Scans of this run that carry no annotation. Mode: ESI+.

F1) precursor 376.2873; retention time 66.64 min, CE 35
(113.0533,403) (178.8824,126) (185.1895,170) (251.2497,141)
(253.2082,135) (269.1432,138) (292.9850,149) (296.2648,89)
(312.1669,97) (317.2047,116) (327.2292,297) (334.9109,257)
(340.9568,930) (353.0938,105) (358.3454,999) (359.2879,946)
(364.0478,121) (367.3857,274)

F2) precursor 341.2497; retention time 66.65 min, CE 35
(109.0626,21) (120.9784,43) (123.0794,20) (135.0516,42)
(149.0706,22) (160.9525,23) (247.3029,32) (305.2400,58)
(323.3122,999)

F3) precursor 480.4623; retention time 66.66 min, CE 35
(155.1766,137) (179.1627,117) (193.0925,188) (267.3199,175)
(336.1144,119) (346.2706,112) (358.8961,165) (369.3388,139)
(379.8268,110) (393.1712,103) (399.3344,205) (416.3660,150)
(417.2500,151) (444.3649,275) (445.2030,203) (459.6768,129)
(461.8852,570) (462.6667,999)

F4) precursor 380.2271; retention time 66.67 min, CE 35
(120.9661,70) (153.8964,60) (183.1127,51) (238.1006,74)
(275.1743,49) (280.1400,87) (296.1102,54) (299.8813,70)
(315.9972,109) (329.1208,201) (330.7497,58) (334.0309,194)
(338.8458,215) (345.3195,125) (362.4265,999) (363.1172,552)
(370.7193,75) (376.2994,56)

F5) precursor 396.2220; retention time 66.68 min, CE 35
(123.0607,40) (191.2206,49) (223.9074,49) (226.9168,34)
(266.0041,59) (282.0797,29) (338.3586,66) (349.8411,46)
(353.0738,43) (354.0282,59) (355.0590,63) (360.2405,77)
(361.1833,127) (377.4490,179) (378.3233,999) (379.3576,702)
(380.2865,37) (387.0819,80)

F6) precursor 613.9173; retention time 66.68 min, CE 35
(209.0185,529) (235.1348,492) (267.0547,447) (295.1568,698)
(322.9540,829) (343.3661,478) (357.7841,567) (365.2816,437)
(369.3735,695) (421.3288,426) (463.2933,575) (467.1587,489)
(549.7221,565) (553.7339,593) (567.2776,807) (577.0690,463)
(595.6136,999) (596.6578,993)

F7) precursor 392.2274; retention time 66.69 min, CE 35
(113.0782,39) (148.9054,999) (150.0159,650) (159.2097,38)
(166.9282,273) (193.1813,55) (260.0720,84) (262.0099,39)
(265.0214,44) (278.9603,72) (280.0675,321) (343.1260,83)
(357.6913,53) (361.3506,56) (373.2998,100) (374.7433,519)
(375.4328,110) (383.7498,83)

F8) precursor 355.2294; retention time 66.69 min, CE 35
(197.2412,30) (261.2786,28) (267.1207,69) (313.1769,30)
(313.9950,135) (319.1049,38) (327.3564,20) (337.2303,999)
(338.1896,27)

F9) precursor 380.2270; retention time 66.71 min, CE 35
(139.0018,54) (146.9353,37) (194.0125,42) (207.0253,44)
(235.0768,86) (281.1400,56) (292.1395,209) (303.1424,67)
(305.9262,38) (333.7056,50) (344.9244,207) (349.2622,89)
(351.0680,93) (353.0143,52) (356.7245,63) (362.2819,999)
(363.0472,82) (364.7537,36)

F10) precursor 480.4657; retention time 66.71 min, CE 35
(171.0140,96) (195.1232,101) (211.1452,86) (214.0198,103)
(241.1348,72) (293.3129,255) (383.4013,186) (408.1039,67)
(415.1483,64) (422.4828,96) (423.3644,79) (435.2253,65)
(444.2216,75) (448.3175,91) (456.3578,79) (462.2092,999)
(462.9112,338) (463.5525,730)

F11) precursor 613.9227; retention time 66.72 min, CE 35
(208.9449,230) (228.7840,225) (239.2993,362) (307.9213,308)
(341.2444,343) (369.3887,349) (385.3392,267) (397.3413,327)
(423.0314,341) (442.2988,414) (449.3884,591) (451.3452,452)
(513.4702,321) (553.1242,999) (563.1888,312) (568.1135,228)
(595.3377,549) (596.4628,558)

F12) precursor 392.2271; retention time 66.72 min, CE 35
(121.0517,78) (148.9797,999) (150.1335,335) (166.9978,251)
(167.9138,59) (168.8781,37) (171.0807,61) (227.2800,39)
(239.2875,63) (278.8034,260) (279.9965,228) (282.1606,32)
(341.1517,37) (360.9415,61) (364.0039,54) (373.0765,38)
(374.2646,301) (375.1527,264)

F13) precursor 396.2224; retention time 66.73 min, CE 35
(122.8521,26) (163.0379,32) (199.7694,20) (308.1202,28)
(324.0913,47) (336.1663,36) (341.7614,33) (351.1368,97)
(354.7140,41) (360.3052,83) (361.3653,119) (377.6833,288)
(378.3557,999) (379.3149,376)

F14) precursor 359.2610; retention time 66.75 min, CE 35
(197.1820,26) (211.0869,26) (241.1441,38) (251.1912,36)
(265.1006,34) (269.1968,31) (271.2823,21) (275.9557,62)
(281.1312,20) (287.1136,34) (301.1163,26) (313.2847,52)
(323.3253,65) (341.1835,999) (341.9273,27)

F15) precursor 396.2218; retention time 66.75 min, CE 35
(137.0458,25) (318.9335,47) (321.9025,33) (337.0081,28)
(352.1966,22) (355.2444,37) (360.2754,82) (361.2619,61)
(378.2046,999) (379.1766,408)

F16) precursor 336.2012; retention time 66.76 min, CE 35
(100.9880,150) (115.1398,161) (122.9459,222) (169.0062,102)
(197.0585,67) (201.0367,127) (222.0892,85) (224.0658,76)
(242.0960,71) (260.1550,78) (276.2831,116) (278.3062,134)
(290.3380,116) (299.2990,168) (301.2625,226) (318.2462,999)
(319.0658,453) (327.8083,91)

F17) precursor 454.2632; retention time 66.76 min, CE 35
(137.1092,249) (250.1808,326) (307.2391,261) (315.0021,404)
(338.0894,306) (365.9545,290) (377.8624,710) (380.4189,244)
(396.4561,271) (401.1171,492) (402.7821,653) (408.3790,461)
(409.3712,283) (419.1331,364) (427.2083,240) (430.8363,379)
(436.2321,999) (437.0827,605)

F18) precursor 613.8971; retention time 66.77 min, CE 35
(253.2238,351) (311.9383,218) (325.2487,233) (335.9798,220)
(341.0953,208) (351.3383,358) (358.1328,301) (367.3320,455)
(369.2144,185) (393.3793,366) (439.3890,215) (466.3742,233)
(467.3264,208) (483.1073,179) (497.5327,311) (555.0459,193)
(595.4298,562) (596.1420,999)

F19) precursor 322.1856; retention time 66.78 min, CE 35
(95.1008,60) (96.8848,47) (111.0854,106) (113.1291,123)
(125.1225,46) (156.9387,126) (159.1420,73) (169.1980,51)
(187.1449,45) (227.0610,64) (243.2667,43) (258.7299,38)
(260.2618,56) (266.1461,68) (275.6982,60) (280.2386,74)
(304.1377,999) (305.2047,173)

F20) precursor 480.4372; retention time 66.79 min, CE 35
(214.9329,89) (238.9088,56) (268.0070,149) (283.1298,87)
(351.3944,78) (366.3661,135) (378.2784,203) (379.3882,163)
(392.4783,153) (406.3993,82) (420.2614,72) (421.4667,93)
(423.0583,225) (434.1916,161) (444.8474,422) (448.2359,135)
(462.3007,999) (463.3577,364)

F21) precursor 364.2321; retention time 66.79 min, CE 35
(111.0305,55) (118.8847,67) (137.0545,59) (210.2380,80)
(224.0224,48) (267.1140,54) (274.8752,48) (304.1989,111)
(304.9683,49) (306.1205,68) (316.1552,55) (317.7731,87)
(320.3172,46) (328.6930,122) (331.9611,83) (346.1948,999)
(347.1158,352) (355.8607,51)

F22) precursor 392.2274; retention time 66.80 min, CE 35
(111.0510,36) (123.0731,30) (149.0534,999) (149.9457,608)
(167.0284,268) (168.0451,84) (193.0833,23) (244.8140,24)
(257.0626,26) (260.1742,57) (279.0874,208) (280.1579,211)
(302.0605,38) (346.2717,36) (356.1595,36) (374.2163,431)
(375.2597,297) (383.9727,96)

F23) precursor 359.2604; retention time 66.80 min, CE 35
(134.9713,31) (136.8940,35) (174.8620,30) (196.7977,33)
(251.2893,28) (295.3087,50) (313.3751,96) (316.9119,38)
(323.3325,145) (332.2740,35) (341.1761,999) (342.0759,26)
(342.9828,69) (350.2296,74) (350.9357,63)

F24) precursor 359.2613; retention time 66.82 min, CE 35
(171.1427,21) (173.1612,23) (189.0331,23) (191.1953,24)
(197.1787,22) (199.2231,32) (251.2466,128) (271.0833,50)
(274.8091,28) (279.2141,34) (285.3213,24) (313.1572,54)
(317.0436,46) (323.2948,106) (341.2309,999) (342.2527,47)

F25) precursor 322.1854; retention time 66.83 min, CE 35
(99.0419,88) (111.0883,67) (113.0207,50) (115.0113,66)
(168.2079,39) (187.0466,38) (248.1248,40) (249.2637,53)
(259.9840,36) (263.0263,43) (264.1180,36) (268.3091,47)
(281.0177,59) (284.7766,36) (285.9804,155) (299.3575,53)
(303.9939,999) (304.8560,141)

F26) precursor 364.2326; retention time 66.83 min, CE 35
(106.9917,39) (108.9834,46) (137.1497,136) (151.1650,82)
(169.1329,83) (183.1817,119) (206.0024,48) (208.0876,129)
(226.9973,123) (244.1709,43) (279.2318,53) (285.9933,63)
(303.1413,93) (317.2739,53) (318.1246,112) (322.9164,51)
(326.1743,58) (346.2176,999)

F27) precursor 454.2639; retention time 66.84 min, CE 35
(138.1083,84) (141.0403,128) (152.9919,81) (165.1797,85)
(183.1206,131) (209.2205,92) (332.3680,96) (337.1343,84)
(366.2946,301) (394.1335,113) (395.3344,122) (396.3189,106)
(408.2672,184) (413.1156,320) (418.9626,245) (434.3724,99)
(436.3417,999) (437.1584,554)

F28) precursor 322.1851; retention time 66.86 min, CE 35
(97.0088,49) (98.9472,46) (100.8559,43) (111.0684,205)
(148.8625,74) (186.8318,41) (236.1581,44) (260.0604,79)
(262.0624,46) (264.1275,48) (275.9284,156) (280.9905,118)
(292.2422,38) (293.8047,66) (304.0690,999) (305.1236,453)
(309.7120,113) (313.2770,47)

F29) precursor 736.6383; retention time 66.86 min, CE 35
(257.0778,90) (270.8719,128) (354.1613,105) (358.7274,251)
(455.2866,67) (605.1517,487) (621.0816,171) (635.7667,143)
(683.4724,218) (686.8178,260) (696.7123,175) (718.3094,999)
(719.3385,200) (721.2808,417)

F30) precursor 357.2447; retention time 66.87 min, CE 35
(269.0957,33) (315.9887,23) (321.2483,99) (325.2521,22)
(339.2308,999)

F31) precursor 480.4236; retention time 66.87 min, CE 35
(276.0944,127) (285.3217,187) (293.3285,101) (309.1711,94)
(334.0292,121) (337.2889,152) (364.1876,143) (379.1691,182)
(381.3587,115) (410.2607,112) (416.8635,138) (420.2994,364)
(430.9866,164) (433.9457,88) (441.3593,145) (445.0381,182)
(461.8525,200) (463.2274,999)

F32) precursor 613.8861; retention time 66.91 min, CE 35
(186.0904,143) (193.1099,315) (277.2124,356) (313.3505,171)
(325.3121,158) (354.2057,190) (380.0290,366) (385.1987,218)
(397.6808,322) (409.4405,643) (439.4539,158) (481.2387,227)
(484.5894,181) (550.8945,165) (553.4053,711) (554.0284,154)
(567.1542,301) (595.4848,999)

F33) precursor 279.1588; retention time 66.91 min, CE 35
(94.9382,95) (107.1427,85) (133.0427,96) (135.0094,113)
(149.0451,350) (191.1754,134) (192.9947,584) (200.9616,152)
(204.7609,939) (209.0028,237) (219.2531,121) (221.2126,999)
(233.0822,200) (235.1213,758) (237.0768,258) (243.2905,242)
(261.1617,767) (262.9999,290)

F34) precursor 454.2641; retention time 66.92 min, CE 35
(181.2222,104) (199.1483,189) (260.2067,98) (303.2853,148)
(312.2970,327) (378.7652,146) (382.0865,113) (393.9724,159)
(395.7219,331) (396.3572,186) (402.0760,98) (405.3028,135)
(407.7961,267) (412.8133,152) (419.1302,387) (423.3084,96)
(436.2019,999) (445.1033,385)

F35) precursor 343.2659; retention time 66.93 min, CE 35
(307.1946,32) (325.2245,999)

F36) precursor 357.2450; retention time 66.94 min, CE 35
(245.2426,25) (321.2802,63) (325.3867,26) (339.3047,999)

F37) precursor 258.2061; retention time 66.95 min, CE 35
(240.1573,999) (241.0862,88)

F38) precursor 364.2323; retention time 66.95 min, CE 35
(113.1540,113) (114.8420,60) (122.9228,167) (198.1121,60)
(234.2974,64) (238.1510,102) (241.0757,95) (243.1104,70)
(283.2328,77) (293.9435,63) (305.0679,77) (310.2282,75)
(315.3599,60) (323.2516,139) (336.1437,95) (346.0839,999)
(346.8533,396) (354.8033,142)

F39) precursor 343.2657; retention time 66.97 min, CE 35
(307.2151,32) (325.2417,999)

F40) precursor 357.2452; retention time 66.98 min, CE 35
(209.2089,27) (245.2738,33) (269.0465,32) (283.1328,27)
(311.1005,40) (339.2864,999)

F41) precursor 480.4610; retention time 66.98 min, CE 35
(253.1969,120) (281.2000,87) (322.2487,118) (348.1827,100)
(392.9977,90) (399.1230,149) (403.6817,195) (420.5056,133)
(423.7119,97) (434.0535,119) (435.1945,84) (436.6753,324)
(437.4182,99) (439.1863,91) (445.2380,365) (462.2315,999)
(463.3094,624) (470.9614,271)

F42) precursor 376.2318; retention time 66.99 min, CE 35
(110.8914,261) (122.8967,489) (164.9659,169) (169.0261,155)
(271.3376,171) (293.2317,197) (299.2058,156) (310.2116,243)
(312.3243,350) (322.1006,243) (329.9760,464) (331.1837,160)
(334.4083,999) (340.9937,671) (344.7649,464) (357.3298,172)
(358.1729,950) (358.9851,711)

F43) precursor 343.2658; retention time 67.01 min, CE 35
(307.2127,37) (325.2706,999)

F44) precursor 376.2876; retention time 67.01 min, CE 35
(126.9850,68) (128.8479,101) (145.0154,102) (153.0008,106)
(169.0869,96) (226.1921,127) (235.0447,156) (269.1798,164)
(282.9796,166) (312.6618,97) (327.3307,165) (332.2787,88)
(334.9449,148) (341.1958,323) (349.2692,67) (357.1397,123)
(358.2188,678) (359.1078,999)

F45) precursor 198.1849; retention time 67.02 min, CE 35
(66.9566,180) (68.9793,417) (72.0465,184) (79.0120,195)
(80.9964,531) (83.0037,871) (85.9898,204) (92.9410,460)
(95.0063,373) (96.9302,999) (100.0216,322) (106.9264,630)
(111.0302,390) (114.0240,321) (121.0581,612) (125.0195,275)
(128.0303,325) (180.0859,213)

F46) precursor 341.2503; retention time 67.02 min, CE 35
(109.0571,26) (135.0694,49) (147.1398,24) (247.1813,51)
(295.0939,21) (305.2044,39) (323.2108,999)

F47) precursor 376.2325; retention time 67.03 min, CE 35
(112.9858,90) (209.0752,55) (238.8430,73) (243.2925,155)
(277.3075,60) (279.0980,74) (292.7489,75) (317.2890,66)
(318.1027,168) (330.0328,123) (331.1169,200) (334.6691,130)
(340.1003,70) (341.1266,188) (346.4306,70) (358.2370,999)
(358.9687,68) (362.4347,118)

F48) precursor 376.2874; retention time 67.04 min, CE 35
(142.9406,164) (153.0977,114) (168.8523,117) (192.1208,125)
(237.2428,207) (238.9782,177) (259.2515,135) (279.2999,153)
(285.0918,224) (299.0502,133) (312.8122,130) (327.1494,185)
(340.9816,371) (345.0492,215) (346.4155,212) (348.3738,148)
(357.9991,999) (359.0694,769)

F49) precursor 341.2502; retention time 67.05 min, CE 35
(120.9841,41) (135.0638,29) (209.1550,23) (247.2687,52)
(295.2064,23) (305.2245,43) (323.1937,999)

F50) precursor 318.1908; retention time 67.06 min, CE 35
(108.9790,44) (112.9969,44) (115.1431,37) (123.0428,40)
(187.0373,60) (207.2329,39) (212.9816,46) (222.9937,38)
(225.2466,65) (242.9360,49) (259.0599,36) (262.1915,71)
(268.8830,73) (276.8135,48) (283.1593,43) (287.2324,76)
(300.1738,535) (300.9878,999)

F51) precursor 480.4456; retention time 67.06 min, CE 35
(146.9714,107) (189.1205,166) (203.1053,120) (248.7459,111)
(295.1933,120) (333.8688,119) (346.1015,94) (379.3268,138)
(390.7246,105) (417.4081,135) (421.3762,243) (422.3890,138)
(423.3581,322) (434.8859,210) (439.3143,175) (444.2104,282)
(462.3820,999) (463.2169,636)

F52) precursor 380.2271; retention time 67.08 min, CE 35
(124.9473,28) (143.0276,53) (153.1151,38) (226.1090,42)
(254.2894,30) (255.0769,34) (292.2230,92) (306.2597,69)
(323.3541,36) (339.1264,59) (343.1358,46) (344.3222,50)
(345.2837,28) (349.1038,28) (362.3313,999) (363.3734,127)
(371.1998,93) (374.9711,67)

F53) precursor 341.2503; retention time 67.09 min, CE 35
(121.0344,39) (135.1220,44) (209.1602,25) (245.1770,23)
(247.2134,56) (305.2003,30) (323.2570,999)

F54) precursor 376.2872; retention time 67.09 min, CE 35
(140.9225,103) (153.1424,84) (191.0372,98) (191.9483,69)
(245.9334,96) (272.9014,79) (292.2505,80) (300.2096,79)
(309.0414,86) (319.0539,107) (326.9323,135) (330.3729,86)
(332.2356,96) (336.0651,89) (340.1937,132) (341.0306,393)
(358.2834,999) (359.2714,594)

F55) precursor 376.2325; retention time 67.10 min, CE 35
(113.1220,109) (127.1074,164) (150.9374,83) (153.0114,231)
(163.0716,261) (225.1284,101) (291.9033,116) (309.1204,242)
(313.2221,104) (319.3948,157) (325.2598,98) (327.2014,104)
(334.7177,241) (341.0524,277) (348.9824,101) (358.2170,999)
(359.1595,312) (361.4426,116)

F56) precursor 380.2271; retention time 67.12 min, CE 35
(165.0536,57) (195.9856,78) (215.0755,62) (226.1972,82)
(237.2681,48) (254.1865,79) (290.1028,60) (292.3238,352)
(295.3052,87) (316.9134,54) (320.2750,70) (321.3732,70)
(323.2005,70) (328.7980,57) (334.2632,130) (361.8904,999)
(362.7502,800) (363.3976,185)

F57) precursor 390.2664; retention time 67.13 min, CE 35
(170.1165,59) (180.9098,70) (185.0933,50) (213.1875,105)
(215.2093,74) (255.1310,111) (289.2815,110) (310.8354,50)
(321.1859,118) (321.8885,51) (341.2558,999) (349.1181,69)
(355.3066,227) (358.8929,109) (363.0442,113) (372.2291,670)
(373.1384,494) (382.7747,60)

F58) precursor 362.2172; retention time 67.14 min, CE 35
(121.1470,82) (166.9215,143) (188.0121,55) (191.1871,126)
(208.0389,62) (210.1814,56) (254.8373,97) (263.1105,87)
(299.3739,64) (311.1464,71) (313.0177,61) (315.1935,72)
(316.1141,66) (320.9661,84) (326.0681,220) (327.1269,115)
(344.2090,999) (345.1293,366)

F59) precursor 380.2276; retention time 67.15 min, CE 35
(115.0686,53) (121.0387,37) (155.9905,42) (180.0319,57)
(193.9777,68) (239.0691,46) (251.2147,38) (286.1138,57)
(288.8648,46) (292.3214,186) (306.2867,45) (310.1960,104)
(322.1566,43) (333.8096,42) (339.3893,37) (361.3438,82)
(362.3078,999) (363.2054,310)

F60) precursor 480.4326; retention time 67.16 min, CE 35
(186.9472,299) (236.0180,546) (289.3560,270) (291.2786,352)
(318.2529,235) (321.2119,562) (365.4271,290) (380.3827,395)
(381.3006,304) (384.2690,486) (409.2252,525) (417.4804,290)
(422.3271,273) (426.7221,289) (438.8983,356) (444.4195,547)
(462.3576,682) (463.3009,999)

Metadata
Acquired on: LTQ-FT (Thermo Fisher Scientific)
This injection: a blank or control run
Title: LC-MS analysis of parsley
Repository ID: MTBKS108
